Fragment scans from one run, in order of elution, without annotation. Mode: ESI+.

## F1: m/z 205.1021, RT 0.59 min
(91.056,14), (115.056,21), (117.060,26), (118.066,97), (119.070,16), (130.068,24), (132.083,42), (142.067,31), (143.074,82), (144.082,67), (146.062,100), (159.094,13), (170.064,34), (188.072,14)

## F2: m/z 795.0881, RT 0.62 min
(138.060,5), (174.057,20), (377.097,6), (602.037,7), (622.007,10), (644.019,100), (645.020,25), (711.926,13), (713.927,6), (729.875,6), (729.953,6)

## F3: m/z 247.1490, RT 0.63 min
(115.057,10), (117.070,4), (118.067,69), (119.071,7), (142.068,13), (143.075,23), (144.082,37), (145.088,3), (146.061,100), (147.065,8), (170.061,19), (171.069,3), (188.073,31), (189.078,5)

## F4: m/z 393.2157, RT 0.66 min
(150.033,5), (206.978,4), (257.101,5), (267.949,4), (333.152,7), (358.967,6), (393.211,100)

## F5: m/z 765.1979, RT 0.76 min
(317.092,6), (331.096,8), (335.974,4), (463.139,100), (464.141,11), (465.150,7), (540.002,6), (602.016,10), (622.036,5), (677.949,7), (695.980,7), (721.949,12), (739.977,7), (740.934,4)

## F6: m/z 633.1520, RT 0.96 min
(201.013,9), (219.015,13), (303.052,41), (304.056,7), (324.017,10), (325.041,18), (331.102,100), (332.102,17), (377.017,17), (395.033,19), (487.079,16), (521.055,7), (622.031,36), (623.038,9)

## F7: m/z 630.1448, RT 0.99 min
(177.007,11), (201.009,11), (219.020,22), (303.049,83), (304.052,14), (324.022,13), (325.031,15), (331.060,11), (331.102,100), (377.018,28), (395.028,28), (419.032,9), (487.085,9), (503.054,16)

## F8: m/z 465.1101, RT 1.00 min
(158.971,5), (302.997,5), (303.051,100), (304.055,11), (317.139,5), (341.005,5), (377.035,6), (395.028,13), (420.040,5), (455.034,5)

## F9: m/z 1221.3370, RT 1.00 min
(129.054,3), (302.976,3), (303.049,100), (304.054,17), (465.098,11), (633.135,2)

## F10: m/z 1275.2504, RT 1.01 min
(303.046,8), (363.041,13), (503.021,7), (518.013,7), (519.016,100), (520.020,31), (521.015,10), (633.145,14), (656.006,10), (658.002,94), (658.999,47), (660.002,8), (665.076,34), (666.091,12)

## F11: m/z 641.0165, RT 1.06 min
(265.945,4), (331.951,5), (393.940,4), (455.979,10), (518.001,12), (539.998,8), (562.011,10), (582.017,25), (601.961,10), (602.020,100), (603.024,19), (617.979,7), (622.028,7), (637.977,10)

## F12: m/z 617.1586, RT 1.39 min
(269.937,10), (291.944,11), (329.961,10), (331.100,32), (331.947,11), (336.945,10), (393.969,18), (413.970,14), (415.973,17), (455.984,30), (475.993,20), (477.987,28), (540.002,100), (558.020,46)

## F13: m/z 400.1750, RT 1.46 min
(115.960,15), (133.973,31), (151.983,12), (210.928,6), (221.109,100), (222.112,13), (247.126,14), (313.947,6), (331.953,7), (339.221,7), (352.207,10), (373.963,10), (375.962,7), (395.965,6)

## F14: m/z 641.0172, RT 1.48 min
(125.993,5), (157.004,5), (290.927,4), (455.982,8), (518.004,8), (538.013,5), (539.995,4), (542.004,4), (582.019,23), (602.023,100), (603.020,18), (619.958,7), (622.036,5), (637.984,7)

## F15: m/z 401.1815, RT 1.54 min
(115.961,10), (133.970,13), (151.984,3), (158.121,3), (221.109,100), (222.112,19), (247.124,14), (248.124,4), (248.982,3), (331.960,3), (339.221,4), (352.203,9), (353.202,3), (395.967,3)

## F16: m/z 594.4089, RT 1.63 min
(112.074,9), (124.115,4), (157.104,3), (161.136,4), (215.143,2), (253.196,5), (255.211,5), (339.219,2), (574.374,22), (575.387,6), (576.389,100), (577.295,4), (577.392,36), (578.402,6)

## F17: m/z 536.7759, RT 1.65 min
(112.077,52), (124.115,12), (127.042,16), (133.054,9), (147.116,10), (161.135,12), (197.136,10), (414.341,35), (415.342,17), (479.138,12), (527.764,100), (528.265,59), (528.766,25), (529.281,9)

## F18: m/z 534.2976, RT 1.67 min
(112.077,26), (121.101,7), (124.111,13), (127.041,7), (145.050,10), (253.198,16), (255.224,8), (259.083,7), (414.337,41), (415.346,16), (479.138,8), (527.764,100), (528.268,23), (528.763,16)

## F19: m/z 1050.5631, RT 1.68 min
(91.039,4), (98.065,3), (145.050,9), (271.203,6), (272.203,4), (394.299,3), (414.340,4), (577.392,4), (622.018,4), (1030.516,9), (1032.353,3), (1032.537,100), (1033.540,47), (1034.536,17)

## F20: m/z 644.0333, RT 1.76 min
(201.127,6), (309.955,7), (394.948,7), (455.977,8), (479.983,6), (538.012,8), (539.018,7), (542.005,9), (558.013,10), (582.011,6), (602.026,100), (603.033,21), (637.962,10), (639.961,6)

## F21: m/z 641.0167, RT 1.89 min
(125.995,5), (393.976,6), (455.984,10), (518.003,9), (538.009,5), (539.998,9), (562.020,10), (581.948,4), (582.020,16), (602.025,100), (603.035,19), (618.984,4), (619.966,4), (637.979,9)

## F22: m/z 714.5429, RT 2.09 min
(110.072,100), (127.088,10), (169.100,12), (186.121,17), (216.104,10), (225.100,12), (253.092,12), (263.140,91), (264.145,17), (333.175,11), (334.153,17), (421.185,10), (464.225,10), (492.208,11)

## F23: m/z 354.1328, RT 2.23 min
(209.031,7), (210.039,100), (211.042,15), (212.040,3), (221.109,47), (222.115,8), (247.125,10), (248.128,3), (253.080,78), (254.085,11), (255.081,3), (279.097,19), (280.105,3)

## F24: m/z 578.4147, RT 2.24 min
(126.130,13), (147.120,22), (151.115,5), (159.117,7), (161.133,26), (162.133,6), (255.212,100), (256.215,24), (273.223,15), (435.272,10), (436.279,6), (560.395,21), (561.399,16), (576.393,16)

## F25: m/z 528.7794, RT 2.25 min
(97.029,6), (115.039,9), (126.130,7), (145.053,7), (161.133,24), (255.211,18), (256.213,9), (416.350,25), (417.354,11), (457.202,16), (457.708,8), (519.773,10), (520.778,6), (528.773,100)

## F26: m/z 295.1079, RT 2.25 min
(85.030,4), (97.031,3), (196.099,3), (209.030,17), (210.039,100), (211.039,22), (221.108,22), (227.056,5), (247.128,8), (253.079,23), (254.086,4), (279.097,8)

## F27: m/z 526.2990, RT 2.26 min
(97.031,21), (124.113,36), (126.130,22), (127.040,22), (145.053,31), (161.133,92), (163.059,17), (255.211,48), (256.226,26), (273.218,28), (416.358,100), (417.357,30), (457.211,30), (479.140,19)

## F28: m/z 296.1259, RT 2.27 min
(91.055,2), (207.100,2), (209.030,4), (210.039,100), (211.041,18), (212.035,4), (221.109,27), (222.113,5), (227.071,5), (247.127,2), (253.082,22), (254.084,4), (279.094,4), (296.124,13)

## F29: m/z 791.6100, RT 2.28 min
(110.072,35), (213.091,7), (263.140,100), (264.141,19), (283.141,8), (310.143,13), (311.136,15), (350.148,7), (400.198,9), (443.206,7), (464.213,14), (527.743,10), (577.272,10), (655.277,6)

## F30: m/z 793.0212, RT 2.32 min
(110.072,44), (209.105,8), (263.140,100), (264.141,19), (310.140,22), (311.138,13), (350.144,9), (421.184,8), (421.705,9), (464.216,16), (492.222,10), (527.742,13), (528.240,9), (577.272,10)

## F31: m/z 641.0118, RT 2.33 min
(189.962,6), (254.931,6), (323.091,9), (339.218,8), (455.987,11), (517.999,12), (520.010,7), (539.968,5), (540.013,13), (562.009,7), (582.026,18), (602.024,100), (603.030,24), (637.961,8)

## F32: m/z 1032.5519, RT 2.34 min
(85.033,2), (145.052,4), (163.064,4), (218.081,2), (255.209,3), (274.235,2), (396.321,5), (414.336,12), (415.345,2), (622.064,2), (943.213,2), (1029.532,3), (1030.505,4), (1032.537,100)

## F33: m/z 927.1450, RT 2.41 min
(187.069,3), (303.052,4), (306.111,100), (307.083,4), (307.115,28), (644.018,11)

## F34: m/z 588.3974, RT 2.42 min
(134.098,33), (136.113,43), (140.110,12), (161.135,18), (253.199,10), (255.212,45), (306.112,46), (307.111,10), (476.001,10), (558.016,36), (570.377,79), (571.385,32), (572.389,9), (588.389,100)

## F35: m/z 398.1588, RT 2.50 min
(115.960,5), (133.973,7), (172.099,9), (210.038,22), (211.044,4), (221.109,30), (222.110,5), (247.128,7), (253.081,100), (254.083,15), (255.081,7), (279.097,23), (280.099,5), (339.226,3)

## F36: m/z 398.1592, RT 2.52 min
(146.082,3), (172.098,8), (210.038,18), (211.041,2), (221.109,34), (222.113,7), (247.123,8), (253.081,100), (254.083,15), (255.077,5), (279.096,29), (280.099,6), (398.154,10)

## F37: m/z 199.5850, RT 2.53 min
(113.111,37), (113.968,14), (139.054,100), (165.023,14), (166.035,14), (166.065,29), (177.059,71), (178.066,37), (183.027,79), (184.029,18), (187.021,29), (196.080,64)

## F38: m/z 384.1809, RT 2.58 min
(158.117,4), (210.039,20), (211.043,4), (221.109,38), (247.126,10), (248.131,3), (253.081,100), (254.081,17), (255.077,7), (279.096,25), (280.097,4), (384.180,11)

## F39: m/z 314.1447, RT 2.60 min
(91.056,7), (93.072,7), (103.055,16), (117.035,19), (121.066,53), (122.073,3), (134.036,3), (135.044,3), (145.030,100), (146.034,7), (149.062,17), (150.064,2), (177.056,100), (178.060,12)

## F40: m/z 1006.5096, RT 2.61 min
(110.073,13), (155.083,14), (263.140,100), (264.144,18), (367.232,35), (395.231,33), (400.199,20), (409.207,13), (464.217,25), (563.270,19), (808.879,22), (809.388,23), (809.881,21), (1006.496,41)

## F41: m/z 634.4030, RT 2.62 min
(149.097,15), (157.103,8), (163.114,9), (253.196,59), (254.201,13), (271.207,25), (433.259,14), (545.348,20), (546.350,10), (556.364,10), (574.373,100), (575.376,39), (616.383,11), (634.395,38)

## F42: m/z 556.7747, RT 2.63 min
(131.087,17), (149.097,41), (157.103,25), (163.113,23), (253.196,53), (271.207,15), (412.321,22), (413.323,16), (456.202,23), (456.700,22), (518.252,15), (526.757,100), (527.256,52), (527.755,22)

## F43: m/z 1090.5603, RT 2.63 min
(145.049,16), (163.062,16), (253.194,19), (271.209,8), (295.103,7), (325.112,7), (365.286,7), (412.329,9), (1030.523,100), (1031.527,55), (1032.529,17), (1033.523,7), (1072.524,7), (1090.552,93)

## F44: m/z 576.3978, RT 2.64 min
(114.093,2), (126.129,1), (133.103,1), (147.119,2), (157.103,3), (159.118,1), (171.118,1), (253.197,11), (254.200,2), (271.207,2), (396.327,1), (558.379,10), (559.382,4), (576.389,100)

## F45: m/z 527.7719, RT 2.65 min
(127.040,11), (145.051,15), (147.118,11), (157.103,22), (253.196,41), (414.337,58), (415.340,17), (456.198,53), (456.700,22), (461.743,19), (479.138,16), (518.758,100), (519.258,68), (519.758,27)

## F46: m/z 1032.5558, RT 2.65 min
(115.040,1), (145.051,2), (163.062,2), (253.196,3), (271.206,1), (295.105,1), (396.327,7), (397.329,2), (414.338,12), (415.340,3), (576.392,4), (577.393,1), (1014.539,1), (1032.546,100)

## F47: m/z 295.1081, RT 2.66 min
(84.963,6), (85.029,54), (97.030,100), (98.031,9), (109.031,15), (115.040,54), (127.038,22), (131.005,5), (133.052,10), (145.053,14), (148.055,5), (193.049,5), (205.043,5), (241.072,6)

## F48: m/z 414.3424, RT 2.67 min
(126.128,4), (133.101,4), (145.102,4), (147.118,5), (157.103,10), (159.117,7), (175.113,6), (197.135,4), (253.197,30), (254.200,7), (271.207,17), (396.327,26), (397.329,8), (414.337,100)

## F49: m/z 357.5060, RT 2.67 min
(105.070,21), (158.999,14), (170.998,14), (177.008,19), (189.010,24), (201.009,12), (213.010,13), (219.020,55), (237.031,100), (253.197,18), (261.027,18), (279.042,34), (291.041,13), (345.051,18)

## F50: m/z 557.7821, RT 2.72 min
(149.097,9), (161.134,10), (163.114,5), (255.211,6), (457.206,55), (457.707,26), (458.209,8), (513.250,6), (518.757,9), (519.255,12), (527.763,100), (528.264,53), (528.766,19), (529.266,5)

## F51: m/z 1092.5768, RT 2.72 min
(145.051,7), (149.097,5), (163.062,8), (255.213,7), (273.224,8), (295.104,4), (325.114,4), (414.340,3), (1003.513,3), (1032.542,100), (1033.546,52), (1034.550,17), (1074.557,4), (1092.569,99)

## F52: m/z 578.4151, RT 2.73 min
(114.092,12), (126.129,8), (147.118,13), (159.118,9), (161.135,29), (253.195,17), (255.212,100), (256.214,20), (273.222,14), (435.272,23), (558.374,13), (560.392,59), (561.394,22), (576.385,95)

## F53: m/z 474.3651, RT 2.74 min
(131.088,6), (140.109,6), (149.098,16), (161.134,29), (163.113,13), (255.211,29), (273.222,100), (274.226,19), (385.311,24), (396.326,12), (397.319,6), (414.336,83), (415.339,24), (456.345,10)

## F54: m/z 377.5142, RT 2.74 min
(95.088,15), (147.117,22), (158.997,32), (159.118,20), (161.135,36), (177.009,17), (189.007,15), (201.008,33), (219.018,56), (237.028,100), (255.212,39), (261.029,32), (279.037,34), (363.064,37)

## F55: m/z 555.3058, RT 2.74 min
(131.087,9), (149.097,19), (161.134,22), (163.114,9), (255.212,18), (414.338,15), (457.208,70), (457.708,25), (474.358,9), (518.760,13), (519.255,16), (527.765,100), (528.268,41), (528.768,12)

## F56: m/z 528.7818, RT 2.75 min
(126.131,12), (145.050,16), (161.133,69), (255.213,32), (416.352,86), (417.356,27), (457.208,100), (457.709,43), (458.209,15), (462.747,11), (479.139,25), (519.767,98), (520.265,50), (520.764,24)

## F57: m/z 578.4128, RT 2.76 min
(114.093,2), (126.129,1), (147.118,2), (159.118,1), (161.134,5), (255.212,17), (256.216,3), (273.223,2), (435.274,4), (436.278,1), (560.394,12), (561.396,4), (562.398,1), (578.405,100)

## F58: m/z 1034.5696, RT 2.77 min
(145.051,1), (163.062,2), (255.212,1), (273.223,2), (295.104,1), (325.114,1), (398.342,2), (416.353,6), (417.356,2), (435.275,1), (578.406,3), (579.409,1), (1016.549,1), (1034.558,100)

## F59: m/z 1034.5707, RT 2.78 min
(133.051,1), (145.051,2), (163.062,2), (255.213,2), (273.223,2), (295.105,1), (398.343,2), (416.353,7), (417.357,2), (435.275,1), (578.406,3), (579.408,1), (1016.548,1), (1034.559,100)

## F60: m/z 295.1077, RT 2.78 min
(85.029,45), (86.033,5), (87.045,5), (97.030,100), (98.035,8), (99.048,4), (103.040,7), (109.029,11), (115.040,68), (127.040,12), (133.053,6), (145.050,7), (163.044,4), (181.053,4)

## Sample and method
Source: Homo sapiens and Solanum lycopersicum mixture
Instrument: maXis
Extract: 70/30 methanol/water, SPE Oasis HLB
Serum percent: 75
Material: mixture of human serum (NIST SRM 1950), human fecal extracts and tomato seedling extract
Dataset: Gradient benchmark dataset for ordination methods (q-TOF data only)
